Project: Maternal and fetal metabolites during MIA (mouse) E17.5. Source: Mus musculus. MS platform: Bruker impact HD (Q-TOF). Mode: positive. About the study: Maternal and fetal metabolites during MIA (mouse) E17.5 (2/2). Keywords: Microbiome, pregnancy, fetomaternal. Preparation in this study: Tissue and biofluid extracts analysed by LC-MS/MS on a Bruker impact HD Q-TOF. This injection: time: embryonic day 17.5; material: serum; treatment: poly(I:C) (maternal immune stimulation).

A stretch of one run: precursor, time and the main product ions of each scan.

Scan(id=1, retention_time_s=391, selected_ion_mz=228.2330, peak_list=[(83.0896, 6), (84.0744, 7), (86.0594, 4), (118.9433, 4), (145.9569, 4), (147.0223, 4), (163.9454, 5), (210.2273, 7), (221.1528, 4), (228.2345, 100)])

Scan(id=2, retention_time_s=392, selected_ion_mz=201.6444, peak_list=[(170.1277, 56), (176.0341, 30), (179.0944, 30), (179.1290, 100), (184.9369, 66), (187.2115, 33), (187.9500, 45), (188.1358, 78), (189.8146, 33), (190.1403, 45)])

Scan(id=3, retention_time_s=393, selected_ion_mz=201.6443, peak_list=[(156.9805, 24), (161.1178, 21), (179.1308, 100), (181.1299, 35), (188.1368, 51), (190.1194, 24), (190.1393, 54), (192.0534, 28), (197.1429, 44), (199.1439, 82)])

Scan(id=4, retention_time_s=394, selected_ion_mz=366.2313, peak_list=[(217.0971, 33), (232.0745, 32), (267.0934, 30), (304.2580, 41), (307.3653, 40), (312.8774, 35), (315.0797, 31), (338.2378, 100), (347.1860, 30), (366.2326, 30)])

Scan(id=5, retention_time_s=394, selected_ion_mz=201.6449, peak_list=[(114.9557, 28), (119.9076, 36), (156.9819, 28), (161.0980, 28), (169.0516, 40), (170.1156, 39), (170.9547, 32), (179.1319, 100), (188.1374, 31), (190.1393, 77)])

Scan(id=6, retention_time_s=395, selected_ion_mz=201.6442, peak_list=[(75.8864, 67), (125.9594, 39), (169.1177, 52), (177.9720, 40), (179.1251, 45), (183.0777, 45), (188.1326, 96), (189.9213, 45), (190.1344, 100), (196.9708, 36)])

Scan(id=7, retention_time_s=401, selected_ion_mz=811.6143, peak_list=[(124.9978, 4), (184.0745, 100), (185.0769, 8), (807.5721, 12), (808.5734, 8), (811.6034, 15)])

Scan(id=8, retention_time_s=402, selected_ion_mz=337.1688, peak_list=[(140.9910, 18), (174.9886, 26), (181.0433, 15), (184.9856, 23), (189.0078, 24), (191.0098, 12), (199.0319, 18), (213.0570, 14), (225.0497, 15), (337.1673, 100)])

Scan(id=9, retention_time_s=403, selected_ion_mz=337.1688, peak_list=[(130.9987, 16), (140.9859, 23), (174.9884, 19), (183.0350, 15), (185.0093, 15), (189.0079, 54), (201.0061, 14), (203.0241, 20), (207.0768, 17), (337.1695, 100)])

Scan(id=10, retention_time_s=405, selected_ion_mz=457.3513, peak_list=[(213.0115, 3), (297.0188, 3), (334.1855, 3), (337.2099, 9), (388.0798, 3), (402.1336, 3), (419.1154, 8), (424.7830, 3), (437.1306, 11), (457.3518, 100)])

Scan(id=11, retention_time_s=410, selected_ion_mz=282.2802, peak_list=[(83.0845, 26), (97.1001, 17), (109.1041, 17), (147.1209, 15), (163.1439, 21), (256.9051, 16), (259.9044, 16), (260.8898, 19), (263.2384, 15), (282.2830, 100)])

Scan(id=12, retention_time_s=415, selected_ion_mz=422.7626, peak_list=[(163.0181, 35), (343.2006, 23), (367.1998, 100), (368.1946, 18), (368.9854, 12), (369.1510, 11), (372.3301, 11), (397.2404, 14), (419.7917, 11), (422.7597, 65)])

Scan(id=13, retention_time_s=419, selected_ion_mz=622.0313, peak_list=[(322.8744, 11), (333.8094, 10), (393.9679, 14), (406.8816, 13), (417.7621, 11), (448.7332, 11), (495.0199, 10), (502.8283, 14), (619.3643, 18), (622.0300, 100)])

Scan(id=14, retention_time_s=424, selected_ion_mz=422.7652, peak_list=[(125.0013, 17), (181.0209, 15), (283.3441, 16), (328.8241, 14), (331.2266, 17), (343.1931, 24), (361.1889, 21), (367.1957, 100), (368.2050, 17), (422.7623, 80)])

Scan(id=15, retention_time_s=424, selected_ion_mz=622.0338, peak_list=[(204.9729, 13), (283.9601, 7), (429.8128, 9), (436.7879, 9), (443.2984, 8), (508.5834, 9), (516.1224, 8), (581.2565, 7), (619.3605, 15), (622.0251, 100)])

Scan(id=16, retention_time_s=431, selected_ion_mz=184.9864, peak_list=[(132.9666, 19), (137.0603, 23), (139.9822, 18), (142.9600, 15), (143.9625, 17), (156.0620, 14), (161.9708, 100), (163.0056, 13), (163.9856, 14), (179.9786, 27)])

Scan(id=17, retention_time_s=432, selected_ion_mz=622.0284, peak_list=[(206.9784, 12), (229.0754, 13), (290.9377, 14), (373.9679, 16), (456.3018, 16), (477.9828, 20), (500.1099, 14), (503.9483, 13), (565.7458, 20), (622.0269, 100)])

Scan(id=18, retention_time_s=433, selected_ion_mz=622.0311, peak_list=[(85.0907, 8), (169.0731, 8), (191.9652, 10), (212.9153, 13), (320.2250, 9), (539.9716, 11), (577.7400, 11), (619.3589, 11), (620.0652, 8), (622.0284, 100)])

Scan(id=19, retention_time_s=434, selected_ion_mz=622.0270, peak_list=[(89.0655, 9), (206.9362, 10), (232.9820, 10), (245.9370, 11), (265.9457, 8), (269.9424, 10), (454.8982, 9), (560.9794, 9), (571.0432, 8), (622.0274, 100)])

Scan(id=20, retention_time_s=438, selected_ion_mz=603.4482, peak_list=[(117.0909, 3), (193.0374, 3), (285.9245, 3), (349.0019, 3), (361.1555, 3), (365.2076, 2), (371.8516, 3), (399.7374, 3), (583.4926, 3), (603.4453, 100)])

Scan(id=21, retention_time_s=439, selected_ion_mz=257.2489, peak_list=[(115.9599, 48), (131.1083, 100), (145.1211, 57), (174.9002, 65), (212.8846, 65), (215.8923, 65), (233.9444, 50), (244.1433, 52), (249.9002, 48), (250.8802, 50)])

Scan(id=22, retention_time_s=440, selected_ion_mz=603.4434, peak_list=[(95.0532, 5), (178.9964, 3), (241.2217, 3), (390.2596, 4), (487.6616, 5), (493.9917, 4), (536.0218, 5), (583.3223, 4), (585.7349, 4), (603.4482, 100)])

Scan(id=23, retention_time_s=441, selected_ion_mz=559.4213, peak_list=[(97.0850, 4), (229.8663, 4), (248.9804, 5), (301.2150, 12), (302.1935, 4), (321.8328, 4), (333.8098, 4), (425.0385, 3), (478.3264, 5), (559.4173, 100)])

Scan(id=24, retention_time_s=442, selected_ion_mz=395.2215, peak_list=[(143.0006, 19), (174.9908, 28), (199.0304, 20), (203.0228, 22), (331.1780, 22), (349.1809, 44), (353.2793, 22), (367.2019, 29), (372.2068, 100), (374.1794, 22)])

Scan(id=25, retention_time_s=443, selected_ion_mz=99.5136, peak_list=[(87.0109, 26), (88.0051, 39), (88.0256, 32), (96.0096, 21), (97.0098, 100), (97.0265, 27), (98.0079, 41)])

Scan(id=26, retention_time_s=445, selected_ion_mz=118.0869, peak_list=[(94.9446, 9), (118.0861, 100)])

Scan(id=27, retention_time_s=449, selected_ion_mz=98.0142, peak_list=[(88.0050, 93), (89.9519, 63), (96.0132, 57), (98.0166, 100)])

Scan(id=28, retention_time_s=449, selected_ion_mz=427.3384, peak_list=[(163.0083, 4), (217.0646, 7), (229.0659, 5), (314.7406, 7), (343.1952, 12), (344.2034, 5), (361.2007, 6), (425.2731, 10), (425.3776, 5), (427.3391, 100)])

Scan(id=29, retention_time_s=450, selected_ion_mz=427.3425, peak_list=[(163.0199, 28), (331.9639, 28), (343.1919, 100), (353.8046, 30), (361.2046, 34), (383.8539, 35), (386.7713, 27), (413.7700, 29), (424.7924, 52), (425.2771, 34)])

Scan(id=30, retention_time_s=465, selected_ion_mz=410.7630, peak_list=[(86.0975, 56), (146.9990, 16), (163.0201, 13), (267.2453, 15), (299.8654, 17), (343.1970, 100), (344.1960, 25), (361.2096, 55), (381.7671, 17), (410.7623, 38)])
